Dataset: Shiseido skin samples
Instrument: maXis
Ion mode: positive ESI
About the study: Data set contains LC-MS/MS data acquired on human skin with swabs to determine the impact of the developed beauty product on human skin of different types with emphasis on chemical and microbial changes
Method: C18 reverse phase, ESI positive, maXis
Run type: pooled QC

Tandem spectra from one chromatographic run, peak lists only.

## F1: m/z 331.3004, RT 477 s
Mass|abundance
331.3046|1.000
313.2970|0.151
208.0493|0.145
111.1173|0.144
162.9122|0.117
220.0051|0.110
308.8511|0.099
118.0718|0.088
329.3076|0.081
309.8353|0.028
329.2338|0.023

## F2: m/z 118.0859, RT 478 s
Mass|abundance
118.0881|1.000
114.9558|0.152
99.9658|0.020

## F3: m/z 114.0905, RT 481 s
Mass|abundance
114.0903|1.000
113.0671|0.214

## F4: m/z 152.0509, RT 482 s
Mass|abundance
152.0478|1.000
133.9769|0.901
134.0525|0.079

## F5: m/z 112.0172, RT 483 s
Mass|abundance
99.5122|1.000
109.5168|0.502
100.5080|0.405
108.5174|0.316

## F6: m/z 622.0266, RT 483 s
Mass|abundance
622.0269|1.000
317.1071|0.166
577.7330|0.166
241.0520|0.130
309.9501|0.130
577.8563|0.127
553.6803|0.123
393.9566|0.122
539.9966|0.117
351.9655|0.113
209.0461|0.112
600.9959|0.100
416.9539|0.086
606.0863|0.049

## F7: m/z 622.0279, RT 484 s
Mass|abundance
622.0315|1.000
184.8883|0.257
128.9534|0.236
139.0445|0.212
433.8449|0.212
199.0550|0.195
289.9615|0.192
186.0715|0.178
602.4834|0.176
267.9409|0.171
558.0166|0.163
411.9876|0.156
290.9300|0.149
331.9496|0.135
266.9306|0.127
455.9882|0.123
541.0185|0.118
605.4585|0.113
562.4979|0.048
353.2847|0.031

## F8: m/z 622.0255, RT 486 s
Mass|abundance
622.0291|1.000
174.0322|0.320
557.9765|0.201
157.9961|0.197
585.9714|0.176
117.0903|0.155
394.9807|0.144
427.1479|0.136
533.7042|0.125
558.7067|0.123
313.0177|0.121
427.8568|0.119
206.0157|0.115
383.7631|0.115
393.9790|0.111
424.8427|0.109
619.0370|0.109
619.0931|0.109
455.9790|0.107
541.7469|0.082
366.1695|0.075
620.0156|0.067

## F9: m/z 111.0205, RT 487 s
Mass|abundance
109.0186|1.000

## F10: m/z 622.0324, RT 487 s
Mass|abundance
622.0269|1.000
311.9453|0.117
540.0295|0.114
177.1145|0.103
304.8262|0.103
619.4324|0.095
413.9916|0.094
462.8408|0.092
250.9072|0.090
446.7264|0.084
444.7540|0.082
558.0196|0.082
287.9372|0.077
512.7687|0.077
186.9634|0.074
360.8438|0.074
346.1302|0.072
289.9455|0.071
267.9465|0.052
578.8717|0.045
232.9231|0.040
581.7112|0.038

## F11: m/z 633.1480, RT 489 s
Mass|abundance
633.1538|1.000
355.0715|0.039
87.0433|0.039
351.9036|0.039
285.8218|0.033
373.1187|0.031
473.7819|0.029
358.0751|0.025
444.9760|0.025
217.0944|0.023
90.9783|0.023
333.8203|0.023
368.3247|0.023
569.0529|0.023
302.0623|0.022
291.2147|0.022
285.0794|0.020
284.8294|0.020
523.7797|0.019
298.9222|0.019
270.9796|0.018
560.6499|0.018

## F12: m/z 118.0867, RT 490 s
Mass|abundance
118.0867|1.000
100.5039|0.235

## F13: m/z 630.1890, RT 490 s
Mass|abundance
371.1011|1.000
301.0668|0.466
611.0334|0.414
373.0956|0.366
355.0761|0.339
356.0789|0.319
599.6138|0.271
325.9969|0.255
372.1056|0.255
474.7548|0.247
300.0141|0.243
586.9741|0.243
429.0840|0.235
588.5724|0.211
310.9000|0.207
285.0033|0.195
561.5186|0.195
299.0620|0.155

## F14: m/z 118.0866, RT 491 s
Mass|abundance
118.0852|1.000
118.2945|0.054

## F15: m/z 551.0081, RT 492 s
Mass|abundance
537.0223|1.000
540.0090|0.754
455.0435|0.609
216.9566|0.555
133.9730|0.450
528.1532|0.450
356.9048|0.446
484.7271|0.446
405.7553|0.414
313.2771|0.396
254.8179|0.382
529.0023|0.382
507.0757|0.373
527.9820|0.373
375.7324|0.354
298.8141|0.350
485.0560|0.332
492.6876|0.332
115.9635|0.309
508.7678|0.309
175.0354|0.304
481.9885|0.304

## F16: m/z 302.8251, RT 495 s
Mass|abundance
279.9109|1.000
162.9012|0.399
263.8989|0.297
177.0661|0.280
284.8053|0.280
184.8896|0.252
216.8829|0.222
301.1442|0.198
301.1677|0.195
285.2802|0.191

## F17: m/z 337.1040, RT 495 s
Mass|abundance
337.1042|1.000
295.8666|0.188
185.8844|0.171
292.9000|0.110
293.2776|0.026

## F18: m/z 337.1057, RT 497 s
Mass|abundance
337.1099|1.000
125.0977|0.139
302.8028|0.127
335.1432|0.126
196.0712|0.121
244.9188|0.119
266.1944|0.061

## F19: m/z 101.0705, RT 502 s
Mass|abundance
101.0726|1.000
101.1416|0.022

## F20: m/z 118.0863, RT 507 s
Mass|abundance
118.0862|1.000
117.0209|0.106

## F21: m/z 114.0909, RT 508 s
Mass|abundance
114.0915|1.000
101.0512|0.177

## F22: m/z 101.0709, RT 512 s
Mass|abundance
101.0709|1.000
98.0091|0.251

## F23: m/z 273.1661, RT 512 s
Mass|abundance
273.1631|1.000
190.1610|0.407
175.1475|0.339
221.1209|0.309
257.2446|0.271

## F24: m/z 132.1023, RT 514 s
Mass|abundance
132.1054|1.000
86.0952|0.788
111.0201|0.428
112.0177|0.405
120.0276|0.326
118.9666|0.182

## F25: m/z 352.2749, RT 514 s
Mass|abundance
339.2617|1.000
245.0568|0.276
103.0740|0.261
339.1560|0.246
184.8904|0.224
250.1205|0.217
334.3129|0.217
318.0514|0.177
312.8750|0.162

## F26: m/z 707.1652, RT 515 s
Mass|abundance
707.1729|1.000
358.0699|0.089
357.0639|0.075
288.0042|0.065
588.5513|0.065
311.8344|0.057
541.0441|0.056
223.0767|0.055
525.3219|0.055
298.0807|0.055
685.4978|0.055
374.0985|0.048
644.7462|0.048
446.2997|0.048
133.0870|0.046
301.0557|0.046
496.2885|0.044
646.7173|0.044
356.0857|0.043
403.7791|0.043
167.0560|0.042
337.1039|0.042

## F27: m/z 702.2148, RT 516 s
Mass|abundance
371.0986|1.000
445.1163|0.703
299.0559|0.653
355.0703|0.577
372.1057|0.415
227.0243|0.308
359.0259|0.279
285.0082|0.274
429.0903|0.265
446.1266|0.263
373.1081|0.253
373.0835|0.233
700.1953|0.210
269.0130|0.198
618.3345|0.196
445.0743|0.194
297.1764|0.190
561.4008|0.190
356.0659|0.187
341.0156|0.182
281.0526|0.178
431.0846|0.178

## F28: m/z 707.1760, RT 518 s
Mass|abundance
707.1772|1.000
357.0801|0.597
115.1110|0.369
614.4955|0.349
627.4297|0.309
297.0774|0.295
225.0629|0.292
492.2992|0.285
282.2803|0.252
359.0312|0.245
302.8190|0.218
686.6804|0.215
227.0443|0.208
667.2938|0.188
587.3981|0.185
538.5999|0.181
344.0135|0.174
431.0716|0.164
679.4991|0.164
570.3998|0.138
704.4869|0.121
588.5284|0.111

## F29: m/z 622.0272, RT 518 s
Mass|abundance
622.0358|1.000
175.1342|0.321
540.0057|0.250
329.9630|0.236
331.9556|0.229
309.2375|0.209
412.0026|0.206
462.7386|0.202
350.8204|0.197
466.3546|0.181
284.8138|0.179
309.9488|0.177
454.7307|0.167
386.1878|0.158
247.9232|0.128
489.7435|0.126
605.8349|0.117
311.9407|0.110
558.0055|0.110
304.2523|0.096
464.7173|0.087
407.5019|0.067

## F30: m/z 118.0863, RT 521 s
Mass|abundance
118.0852|1.000
91.0560|0.285
